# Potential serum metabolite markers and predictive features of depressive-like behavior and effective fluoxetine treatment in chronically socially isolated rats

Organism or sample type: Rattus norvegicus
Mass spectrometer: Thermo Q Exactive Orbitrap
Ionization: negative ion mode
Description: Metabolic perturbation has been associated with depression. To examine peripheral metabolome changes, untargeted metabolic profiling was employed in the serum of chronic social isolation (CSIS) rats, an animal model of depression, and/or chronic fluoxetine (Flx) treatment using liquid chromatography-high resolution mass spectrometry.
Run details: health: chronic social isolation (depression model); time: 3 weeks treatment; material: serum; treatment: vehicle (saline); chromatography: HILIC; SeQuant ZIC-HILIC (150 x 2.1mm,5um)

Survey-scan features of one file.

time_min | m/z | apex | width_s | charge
23.01 | 251.9448 | 1.6e4 | 26 | -
23.01 | 87.9261 | 1.2e4 | 30 | -
23.01 | 241.8989 | 1.2e4 | 17 | -
23.01 | 143.9106 | 1.2e4 | 43 | -
23.01 | 256.9552 | 1.1e4 | 26 | -
23.01 | 178.8160 | 1.1e4 | 290 | -
23.01 | 121.9144 | 1.0e4 | 109 | -
23.01 | 212.8818 | 1.0e4 | 36 | -
23.01 | 168.8765 | 9.4e3 | 40 | -
23.01 | 376.8121 | 9.0e3 | 26 | -
23.01 | 155.8982 | 8.6e3 | 20 | -
23.01 | 548.7973 | 8.2e3 | 20 | -
23.01 | 171.9873 | 7.8e3 | 96 | -
23.01 | 148.9922 | 7.8e3 | 93 | -
23.01 | 394.8903 | 7.7e3 | 43 | -
23.01 | 295.9711 | 7.7e3 | 30 | -
23.01 | 161.0272 | 6.9e3 | 69 | -
23.01 | 265.1477 | 6.5e3 | 33 | -
23.06 | 125.8744 | 1.7e4 | 50 | -
23.06 | 470.8536 | 1.6e4 | 43 | -
23.06 | 404.8457 | 1.6e4 | 40 | -
23.06 | 322.8712 | 1.1e4 | 33 | -
23.06 | 218.8915 | 9.7e3 | 86 | -
23.06 | 100.9061 | 8.8e3 | 33 | -
23.06 | 514.8801 | 7.0e3 | 30 | -
23.06 | 159.8877 | 6.7e3 | 59 | -
23.12 | 75.0089 | 3.4e5 | 89 | -
23.12 | 216.8944 | 7.2e4 | 82 | -
23.12 | 94.9728 | 3.3e4 | 562 | -
23.12 | 210.8678 | 1.5e4 | 46 | -
23.12 | 400.8872 | 1.4e4 | 40 | -
23.12 | 224.9262 | 1.4e4 | 43 | -
23.12 | 193.8777 | 1.3e4 | 53 | -
23.12 | 186.8983 | 1.0e4 | 40 | -
23.12 | 237.9036 | 9.8e3 | 89 | -
23.12 | 112.0054 | 9.2e3 | 36 | -
23.12 | 124.8924 | 8.9e3 | 33 | -
23.12 | 220.8963 | 8.1e3 | 26 | -
23.12 | 149.8882 | 7.5e3 | 26 | -
23.12 | 262.8371 | 7.3e3 | 30 | -
23.17 | 178.9212 | 3.1e5 | 53 | -
23.17 | 180.9182 | 8.2e4 | 56 | -
23.17 | 90.0195 | 4.3e4 | 750 | -
23.17 | 232.9755 | 4.1e4 | 53 | -
23.17 | 89.0340 | 2.9e4 | 36 | -
23.17 | 176.9258 | 2.0e4 | 53 | -
23.17 | 268.9518 | 1.5e4 | 46 | -
23.17 | 300.9626 | 1.4e4 | 43 | -
23.17 | 181.9313 | 9.5e3 | 66 | -
23.17 | 288.7663 | 7.2e3 | 23 | -
23.17 | 256.8028 | 7.1e3 | 33 | -
23.23 | 326.9031 | 1.9e4 | 50 | -
23.23 | 77.0157 | 1.6e4 | 63 | -
23.23 | 346.9681 | 1.5e4 | 76 | -
23.28 | 214.8976 | 9.3e4 | 73 | -
23.28 | 89.0158 | 4.0e4 | 43 | -
23.28 | 324.9238 | 1.9e4 | 96 | -
23.28 | 238.9499 | 9.7e3 | 109 | -
23.28 | 187.8429 | 8.7e3 | 33 | -
23.28 | 119.0264 | 8.6e3 | 149 | -
23.28 | 136.0163 | 7.2e3 | 30 | -
23.28 | 146.0259 | 7.1e3 | 40 | -
23.28 | 238.9319 | 6.8e3 | 109 | -
23.34 | 199.0271 | 7.9e3 | 155 | -
23.34 | 121.0056 | 7.0e3 | 83 | -
23.39 | 141.0205 | 9.0e3 | 142 | -
23.39 | 114.0572 | 7.3e3 | 76 | -
23.39 | 130.9588 | 6.9e3 | 231 | -
23.45 | 91.0294 | 2.3e5 | 16 | -
23.45 | 89.0472 | 6.7e4 | 23 | -
23.45 | 164.0363 | 8.7e3 | 60 | -
23.45 | 129.0596 | 7.0e3 | 30 | -
23.50 | 75.0090 | 3.4e5 | 40 | -
23.50 | 128.9343 | 3.2e5 | 384 | -
23.50 | 120.9025 | 9.1e4 | 92 | -
23.50 | 162.8950 | 3.7e4 | 495 | -
23.50 | 89.0139 | 2.6e4 | 20 | -
23.50 | 132.8710 | 1.0e4 | 43 | -
23.50 | 155.0725 | 6.9e3 | 129 | -
23.50 | 124.0163 | 6.5e3 | 56 | -
23.56 | 103.0411 | 5.3e5 | 119 | -
23.56 | 126.9372 | 5.1e5 | 274 | -
23.56 | 118.9054 | 2.6e5 | 79 | -
23.56 | 116.9084 | 2.6e5 | 92 | -
23.56 | 160.8979 | 3.7e4 | 284 | -
23.56 | 236.1056 | 7.5e3 | 33 | -
23.56 | 108.0468 | 7.0e3 | 96 | -
23.61 | 89.0344 | 4.5e4 | 73 | -
23.61 | 164.8919 | 1.5e4 | 162 | -
23.61 | 112.9838 | 1.0e4 | 59 | -
23.61 | 141.0569 | 9.4e3 | 235 | -
23.61 | 112.0054 | 8.8e3 | 129 | -
23.61 | 75.0099 | 7.7e3 | 23 | -
23.67 | 89.0029 | 6.2e4 | 26 | -
23.72 | 91.0293 | 2.2e5 | 23 | -
23.72 | 202.0421 | 9.0e3 | 82 | -
23.72 | 360.9741 | 7.7e3 | 33 | -
23.72 | 148.9713 | 7.2e3 | 106 | -
23.78 | 92.9755 | 7.6e4 | 628 | -
23.78 | 337.0128 | 8.2e3 | 96 | -
23.78 | 82.9722 | 7.3e3 | 36 | -
23.78 | 286.9694 | 7.0e3 | 69 | -
23.83 | 129.9375 | 1.1e4 | 304 | -
23.89 | 201.0387 | 8.6e4 | 259 | -
23.89 | 158.0161 | 8.6e3 | 159 | -
23.89 | 159.9802 | 7.9e3 | 50 | -
23.89 | 165.0314 | 6.6e3 | 106 | -
23.89 | 205.0360 | 6.5e3 | 46 | -
23.94 | 89.0226 | 2.5e5 | 30 | -
23.94 | 89.0466 | 4.0e4 | 20 | -
23.94 | 171.9479 | 9.8e3 | 69 | -
23.94 | 163.0411 | 6.6e3 | 23 | -
23.94 | 123.0214 | 6.4e3 | 69 | -
24.00 | 129.0570 | 3.4e5 | 33 | -
24.00 | 91.0292 | 2.2e5 | 10 | -
24.00 | 178.9784 | 1.3e4 | 244 | -
24.00 | 229.9526 | 1.2e4 | 169 | -
24.05 | 116.9085 | 2.4e5 | 20 | -
24.05 | 68.9957 | 1.2e4 | 86 | -
24.05 | 185.0130 | 8.1e3 | 89 | -
24.05 | 127.0043 | 7.3e3 | 26 | -
24.11 | 118.9054 | 2.3e5 | 20 | -
24.11 | 226.8863 | 3.0e4 | 33 | -
24.11 | 171.1036 | 1.5e4 | 386 | -
24.11 | 197.8358 | 8.5e3 | 23 | -
24.11 | 114.9400 | 8.5e3 | 13 | -
24.11 | 149.0465 | 7.8e3 | 76 | -
24.11 | 140.8692 | 7.5e3 | 23 | -
24.11 | 196.9439 | 6.7e3 | 23 | -
24.16 | 136.8733 | 4.2e4 | 33 | -
24.16 | 134.8764 | 3.7e4 | 30 | -
24.16 | 180.8629 | 3.1e4 | 33 | -
24.16 | 178.8659 | 2.8e4 | 36 | -
24.16 | 158.9294 | 1.4e4 | 23 | -
24.16 | 222.8732 | 8.3e3 | 33 | -
24.16 | 112.9412 | 7.6e3 | 20 | -
24.22 | 170.8342 | 5.1e5 | 36 | 1
24.22 | 168.8372 | 3.4e5 | 36 | -
24.22 | 174.8296 | 1.0e5 | 33 | -
24.22 | 89.0474 | 6.9e4 | 30 | -
24.22 | 73.9707 | 6.7e4 | 122 | -
24.22 | 186.9153 | 6.3e4 | 33 | -
24.22 | 224.8887 | 6.2e4 | 33 | -
24.22 | 222.8917 | 5.0e4 | 30 | -
24.22 | 188.9123 | 4.8e4 | 30 | -
24.22 | 198.9233 | 4.0e4 | 30 | -
24.22 | 197.8528 | 4.0e4 | 36 | -
24.22 | 145.0518 | 3.8e4 | 142 | -
24.22 | 195.8558 | 3.4e4 | 33 | -
24.22 | 200.9203 | 2.7e4 | 26 | -
24.22 | 154.9340 | 2.7e4 | 30 | -
24.22 | 87.0082 | 2.7e4 | 53 | -
24.22 | 190.9110 | 2.3e4 | 20 | -
24.22 | 228.8840 | 1.6e4 | 26 | -
24.22 | 156.9306 | 1.5e4 | 30 | -
24.22 | 202.9191 | 1.4e4 | 30 | -
24.22 | 292.9865 | 1.4e4 | 69 | -
24.22 | 110.9443 | 1.2e4 | 33 | -
24.22 | 195.8378 | 1.2e4 | 26 | -
24.22 | 94.0395 | 1.0e4 | 159 | -
24.22 | 181.0727 | 7.8e3 | 188 | -
24.22 | 164.9281 | 7.1e3 | 79 | -
24.27 | 176.8270 | 3.7e4 | 36 | -
24.27 | 193.8401 | 3.0e4 | 33 | -
24.27 | 191.8432 | 2.5e4 | 33 | -
24.27 | 199.8503 | 2.0e4 | 50 | -
24.27 | 77.0157 | 1.3e4 | 59 | -
24.27 | 201.8486 | 9.0e3 | 53 | -
24.27 | 177.0129 | 7.4e3 | 69 | -
24.27 | 116.0447 | 6.8e3 | 26 | -
24.27 | 220.9673 | 6.4e3 | 43 | -
24.33 | 61.9883 | 4.3e5 | 26 | -
24.33 | 129.0206 | 2.3e4 | 195 | -
24.33 | 138.8702 | 1.4e4 | 30 | -
24.33 | 182.8604 | 1.4e4 | 36 | -
24.33 | 152.0363 | 6.9e3 | 89 | -
24.33 | 394.8902 | 6.6e3 | 50 | -
24.38 | 75.0090 | 3.4e5 | 36 | -
24.38 | 89.0155 | 3.6e4 | 59 | -
24.38 | 89.0405 | 1.8e4 | 109 | -
24.38 | 265.1477 | 1.0e4 | 43 | -
24.38 | 162.0206 | 9.7e3 | 304 | -
24.38 | 110.0010 | 6.7e3 | 40 | -
24.44 | 91.0071 | 1.4e4 | 23 | -
24.44 | 123.0101 | 7.7e3 | 56 | -
24.49 | 160.8430 | 4.7e5 | 20 | -
24.49 | 153.0316 | 7.4e3 | 83 | -
24.55 | 187.0087 | 7.0e3 | 106 | -
24.60 | 75.0090 | 3.0e5 | 20 | -
24.60 | 129.0571 | 2.9e5 | 23 | -
24.60 | 243.9679 | 9.4e3 | 99 | -
24.60 | 186.9547 | 8.9e3 | 129 | -
24.60 | 163.0410 | 8.9e3 | 23 | -
24.66 | 116.9085 | 2.6e5 | 53 | -
24.66 | 118.9054 | 2.4e5 | 40 | -
24.66 | 86.0002 | 1.6e5 | 43 | -
24.66 | 182.9219 | 8.0e3 | 122 | -
24.71 | 75.0090 | 3.2e5 | 20 | -
24.71 | 94.0056 | 1.1e4 | 46 | -
24.71 | 400.8872 | 7.9e3 | 109 | -
